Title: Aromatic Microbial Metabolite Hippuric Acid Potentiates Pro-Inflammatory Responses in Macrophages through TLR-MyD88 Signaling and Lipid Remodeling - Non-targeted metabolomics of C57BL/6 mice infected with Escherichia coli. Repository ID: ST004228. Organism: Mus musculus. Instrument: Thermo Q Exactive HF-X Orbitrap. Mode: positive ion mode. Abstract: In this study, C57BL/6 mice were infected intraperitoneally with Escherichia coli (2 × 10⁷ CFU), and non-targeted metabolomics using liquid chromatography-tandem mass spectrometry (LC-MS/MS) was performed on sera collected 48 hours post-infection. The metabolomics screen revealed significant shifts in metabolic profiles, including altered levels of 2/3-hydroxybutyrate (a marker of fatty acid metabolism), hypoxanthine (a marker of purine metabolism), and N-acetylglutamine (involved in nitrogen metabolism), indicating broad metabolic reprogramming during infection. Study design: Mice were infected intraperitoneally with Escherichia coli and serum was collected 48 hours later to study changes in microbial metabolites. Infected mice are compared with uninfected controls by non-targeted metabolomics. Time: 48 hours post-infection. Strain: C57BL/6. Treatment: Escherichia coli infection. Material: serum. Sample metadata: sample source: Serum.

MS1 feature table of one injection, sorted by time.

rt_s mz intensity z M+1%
597 253.009 5.6e5 - -
597 250.052 3.5e5 - -
597 248.054 3.0e5 - -
598 262.104 4.2e6 1 7
598 278.125 1.0e6 1 12
598 308.092 4.1e5 - -
598 654.287 3.1e5 3 104
598 735.475 3.0e5 - -
599 135.102 4.6e6 - -
599 164.074 1.9e6 1 6
599 190.051 4.6e5 - -
599 692.389 2.8e5 - -
600 262.152 1.0e6 - -
600 399.145 8.9e5 - -
600 64.016 5.6e5 - -
601 314.124 6.0e5 1 18
601 164.009 4.7e5 - -
603 142.027 3.5e6 - -
603 220.004 3.8e5 - -
604 203.053 3.2e6 1 4
605 74.097 1.3e6 - -
605 244.080 4.5e5 - -
606 469.107 7.2e5 1 15
606 97.029 5.8e5 - -
607 198.098 1.3e6 - -
607 201.984 1.1e6 - -
608 143.118 8.0e5 - -
608 152.071 3.3e5 - -
608 198.077 3.0e5 - -
609 126.092 5.4e5 - -
609 358.877 2.7e5 - -
609 110.060 2.7e5 - -
611 336.895 6.2e5 - -
611 256.928 5.3e5 - -
611 416.861 3.2e5 - -
611 278.910 2.8e5 - -
613 212.090 6.4e5 - -
614 109.029 3.3e5 - -
615 194.085 6.7e6 - -
615 239.140 4.0e6 - -
616 580.993 5.4e5 - -
616 487.008 3.3e5 - -
617 135.102 4.8e6 - -
617 483.016 4.4e6 1 12
617 298.053 4.3e5 - -
617 582.989 3.3e5 - -
618 114.092 4.4e6 - -
618 276.156 3.4e6 1 12
618 190.108 2.1e6 - -
618 91.055 1.5e6 - -
618 425.994 7.2e5 1 12
618 212.091 6.1e5 - -
618 232.141 4.9e5 - -
618 250.039 2.7e5 - -
620 59.061 4.7e6 - -
620 370.075 2.3e6 1 12
620 449.078 4.7e5 - -
620 486.015 2.8e5 - -
622 357.124 2.8e5 - -
623 88.076 4.1e6 - -
623 219.006 3.1e5 - -
624 428.080 4.7e5 - -
628 194.085 5.5e6 - -
628 147.077 4.5e6 - -
628 353.135 1.1e6 1 19
628 176.962 8.4e5 - -
628 295.151 3.7e5 - -
629 171.113 4.8e6 - -
629 135.102 4.5e6 - -
629 290.172 3.4e5 - -
631 291.131 3.5e6 1 10
631 405.163 1.2e6 1 17
631 610.607 2.9e5 3 61
633 291.120 6.2e5 - -
634 337.173 1.8e6 1 13
636 142.949 5.7e5 - -
637 239.140 3.6e6 - -
637 177.051 5.8e5 - -
638 171.113 5.2e6 - -
638 135.102 4.6e6 - -
639 203.007 2.8e5 - -
642 59.061 4.3e6 - -
642 151.097 2.0e6 - -
642 195.123 1.6e6 - -
642 127.039 5.0e5 - -
644 277.104 2.7e6 1 10
644 242.643 1.4e6 2 28
644 560.080 5.5e5 1 25
644 225.017 5.3e5 - -
644 278.064 4.9e5 - -
645 283.020 8.0e5 - -
646 521.273 1.3e6 2 32
646 375.116 9.1e5 - -
647 194.085 5.3e6 - -
647 124.087 3.0e5 - -
648 521.022 1.5e6 2 55
652 305.099 5.5e5 - -
652 252.054 3.0e5 - -
652 327.081 2.9e5 - -
653 156.077 5.3e5 - -
653 238.039 2.9e5 - -
654 74.097 1.6e6 - -
654 192.051 5.1e5 - -
655 171.113 5.6e6 - -
656 59.061 4.8e6 - -
656 308.082 6.3e5 2 29
656 187.001 3.5e5 - -
656 635.143 3.3e5 - -
657 194.085 6.3e6 - -
657 613.161 3.5e6 1 22
657 669.081 1.9e6 1 26
657 335.044 8.8e5 - -
657 315.159 3.9e5 - -
657 336.042 3.6e5 2 22
657 250.052 2.8e5 - -
658 304.162 4.8e6 1 11
658 276.156 3.0e6 1 12
658 291.083 3.1e5 - -
660 152.585 5.5e5 - -
660 276.931 3.1e5 - -
660 220.936 3.1e5 - -
661 135.102 4.4e6 - -
661 320.110 3.8e5 - -
661 236.939 3.3e5 - -
661 556.139 3.2e5 - -
662 118.087 5.7e6 - -
662 198.954 3.1e6 - -
663 195.123 1.6e6 - -
663 278.573 8.1e5 2 23
664 212.090 6.3e5 - -
665 176.967 7.3e5 - -
665 681.907 3.1e5 - -
666 135.102 4.6e6 - -
666 280.994 3.4e6 1 10
666 370.099 7.7e5 - -
666 177.040 4.1e5 - -
666 273.918 2.7e5 - -
667 118.087 5.6e6 - -
667 59.061 5.3e6 1 2
667 239.968 1.0e6 - -
667 176.975 9.7e5 - -
667 315.943 5.5e5 - -
667 176.966 5.4e5 - -
667 314.945 5.1e5 - -
667 415.932 4.2e5 - -
669 374.906 6.6e5 - -
670 528.901 4.4e6 - -
670 704.865 1.0e6 - -
670 196.003 7.7e5 - -
671 158.961 2.6e6 - -
671 257.978 6.0e5 - -
671 168.990 5.7e5 - -
671 194.003 4.5e5 - -
671 95.997 2.9e5 - -
672 217.998 6.4e6 1 4
672 199.988 1.2e6 - -
673 88.076 4.4e6 - -
673 98.985 1.3e6 - -
673 176.967 9.9e5 - -
673 206.152 4.6e5 - -
673 188.116 3.8e5 - -
674 59.061 5.1e6 - -
674 337.935 6.3e5 - -
674 248.022 6.1e5 - -
674 133.028 4.6e5 - -
674 308.992 3.6e5 - -
675 135.102 4.7e6 - -
675 369.962 8.3e5 - -
675 387.949 4.5e5 - -
675 175.024 4.3e5 - -
675 157.014 3.7e5 - -
675 176.952 3.1e5 - -
675 332.006 3.1e5 - -
676 60.081 1.5e6 - -
676 147.029 1.2e6 - -
676 550.870 8.6e5 - -
676 584.820 8.2e5 - -
676 333.003 5.2e5 - -
676 256.031 4.7e5 - -
676 728.810 3.8e5 - -
676 465.946 3.0e5 - -
676 176.991 2.8e5 - -
678 129.019 2.2e6 - -
678 289.981 2.2e6 1 11
678 139.003 1.6e6 - -
678 331.008 1.5e6 - -
678 193.035 1.1e6 - -
678 307.008 7.7e5 - -
678 195.002 6.4e5 - -
678 290.979 6.1e5 - -
678 408.856 5.6e5 - -
678 424.919 5.6e5 - -
678 297.057 5.2e5 - -
678 212.091 5.0e5 - -
678 193.993 4.7e5 - -
678 265.981 3.4e5 - -
678 309.003 3.3e5 - -
678 586.815 3.3e5 - -
678 176.978 3.2e5 - -
679 105.104 1.9e6 - -
679 104.116 1.7e6 - -
679 104.099 1.1e6 - -
679 111.008 7.2e5 - -
679 449.882 2.8e5 - -
680 104.116 1.7e6 - -
680 59.073 6.9e5 - -
681 103.799 4.9e5 - -
681 104.417 4.5e5 - -
681 205.155 4.0e5 - -
681 64.103 3.4e5 - -
682 88.076 4.9e6 - -
682 60.081 3.3e6 - -
682 58.066 2.9e6 - -
682 112.158 1.9e6 - -
682 69.138 1.1e6 - -
682 66.116 4.6e5 - -
682 157.989 3.9e5 - -
683 199.988 1.1e6 - -
683 114.161 8.6e5 - -
683 215.017 7.5e5 - -
683 131.118 3.7e5 - -
683 103.799 3.7e5 - -
683 280.264 3.7e5 - -
683 726.833 3.5e5 - -
684 176.966 7.9e5 - -
685 105.104 2.7e6 - -
685 148.097 3.2e5 - -
685 68.130 3.2e5 - -
686 113.167 1.1e6 - -
686 115.095 3.3e5 - -
688 113.173 9.4e5 - -
688 391.285 4.4e5 - -
688 536.886 2.9e5 - -
689 88.076 4.7e6 - -
689 176.976 7.0e5 - -
689 113.168 5.0e5 - -
690 224.077 3.2e5 - -
690 86.097 3.0e5 - -
691 176.967 8.3e5 - -
692 212.090 6.3e5 - -
693 104.110 2.3e6 - -
694 59.061 5.1e6 - -
694 158.961 1.7e6 - -
694 119.086 3.0e5 - -
695 194.085 6.1e6 - -
695 171.113 4.2e6 - -
695 124.087 2.8e6 - -
695 265.112 1.1e6 - -
695 176.968 7.4e5 - -
695 122.072 3.8e5 - -
697 212.091 5.9e5 - -
699 249.186 3.0e5 - -
700 118.087 5.9e6 - -
700 59.061 5.6e6 - -
700 135.102 4.2e6 - -
700 186.161 4.0e5 - -
700 221.150 3.9e5 - -
701 74.097 1.5e6 - -
706 175.145 3.8e6 1 9
706 126.103 2.8e6 1 7
706 308.092 7.0e5 - -
706 174.113 2.8e5 - -
707 193.993 3.1e5 - -
708 124.087 4.3e6 - -
708 91.055 1.5e6 - -
708 109.076 9.4e5 - -
709 59.061 4.7e6 - -
709 114.092 4.5e6 - -
709 135.102 4.5e6 - -
710 267.039 2.7e5 - -
711 195.123 1.7e6 - -
712 135.102 4.4e6 - -
712 176.968 7.1e5 - -
712 170.089 3.0e5 - -
712 125.091 2.6e5 - -
713 176.968 5.8e5 - -
715 88.076 4.6e6 - -
715 147.113 2.4e6 1 6
717 171.113 4.4e6 - -
718 151.097 2.0e6 - -
718 176.976 1.1e6 - -
718 194.002 3.5e5 - -
718 681.999 3.0e5 - -
720 212.090 5.6e5 - -
721 204.154 1.7e6 1 7
721 110.072 1.4e6 - -
721 171.090 3.6e5 - -
723 59.061 5.6e6 - -
723 212.093 1.0e6 - -
723 168.069 3.4e5 - -
725 194.085 5.9e6 - -
725 357.250 4.6e5 - -
726 198.954 3.1e6 - -
726 273.149 3.4e5 - -
727 135.102 4.2e6 - -
727 179.129 4.8e5 2 23
727 162.164 4.4e5 - -
729 189.160 3.9e6 - -
730 176.967 6.0e5 - -
732 110.072 2.2e6 - -
734 114.092 4.4e6 - -
736 62.060 6.5e6 - -
736 61.040 2.0e6 - -
737 88.076 4.8e6 - -
738 135.102 4.3e6 - -
738 352.931 3.4e5 - -
739 190.108 1.7e6 - -
739 130.087 1.4e6 - -
739 84.081 5.9e5 - -
741 110.072 2.9e6 - -
743 59.061 5.8e6 - -
743 100.112 3.8e5 - -
743 411.919 3.1e5 - -
743 170.097 2.8e5 - -
746 171.113 4.6e6 - -
746 95.086 2.7e5 - -
748 176.977 3.8e5 - -
750 194.085 6.4e6 - -
750 198.954 3.2e6 - -
751 59.061 6.0e6 - -
751 114.092 4.3e6 - -
753 165.089 6.2e6 - -
753 191.140 2.6e6 - -
753 157.081 1.6e6 - -
754 118.087 6.0e6 - -
755 114.092 4.3e6 - -
759 212.101 5.2e5 - -
760 158.082 3.1e5 - -
761 116.071 6.7e6 - -
761 88.076 5.2e6 - -
762 171.113 4.4e6 - -
762 115.087 1.8e6 - -
762 190.108 1.6e6 - -
762 86.097 6.2e5 - -
763 212.090 6.2e5 - -
763 176.967 5.0e5 - -
764 124.087 1.9e6 - -
767 115.087 3.1e6 1 5
767 176.976 3.9e5 - -
769 485.026 3.8e5 - -
769 161.097 3.2e5 - -
770 194.085 6.8e6 - -
770 70.065 5.6e5 - -
771 135.102 4.3e6 - -
772 59.061 5.6e6 - -
772 114.092 5.0e6 - -
772 61.040 1.8e6 - -
772 91.055 1.7e6 - -
773 173.137 3.1e5 - -
776 59.061 5.5e6 - -
776 171.113 4.4e6 - -
776 246.182 3.7e6 1 10
776 72.081 2.4e6 1 6
776 189.135 1.3e6 - -
776 123.595 3.4e5 - -
777 253.024 4.4e5 - -
777 84.081 4.1e5 - -
781 137.071 3.2e6 - -
785 171.113 4.4e6 - -
785 220.183 2.7e5 - -
786 172.134 2.8e6 - -
788 198.954 3.5e6 - -
788 550.883 6.9e5 - -
789 137.071 4.5e6 1 8
790 552.846 8.8e5 - -
791 251.047 3.0e5 - -
793 171.113 4.2e6 - -
794 114.092 4.4e6 - -
795 198.954 3.4e6 - -
795 276.196 8.4e5 - -
796 118.087 6.4e6 - -
796 171.113 4.6e6 - -
796 239.140 4.0e6 - -
796 195.123 1.2e6 - -
796 124.087 1.0e6 - -
796 155.107 5.0e5 - -
797 59.061 5.4e6 - -
797 61.040 1.9e6 - -
797 190.108 1.7e6 - -
797 95.061 4.9e5 - -
798 176.967 4.6e5 - -
799 176.968 4.2e5 - -
803 147.113 4.9e6 - -
803 176.976 3.5e5 - -
804 130.087 4.4e6 - -
804 217.108 2.7e6 1 12
805 160.076 4.6e6 - -
806 171.113 4.8e6 - -
806 114.092 4.5e6 - -
807 147.109 3.3e5 - -
808 212.091 6.2e5 - -
810 88.076 4.8e6 - -
810 213.095 5.1e5 - -
811 155.127 4.8e6 - -
811 156.081 2.9e5 - -
812 135.102 4.2e6 - -
812 499.042 2.0e6 - -
813 148.117 5.9e6 1 2
813 171.113 4.7e6 - -
813 114.092 4.4e6 - -
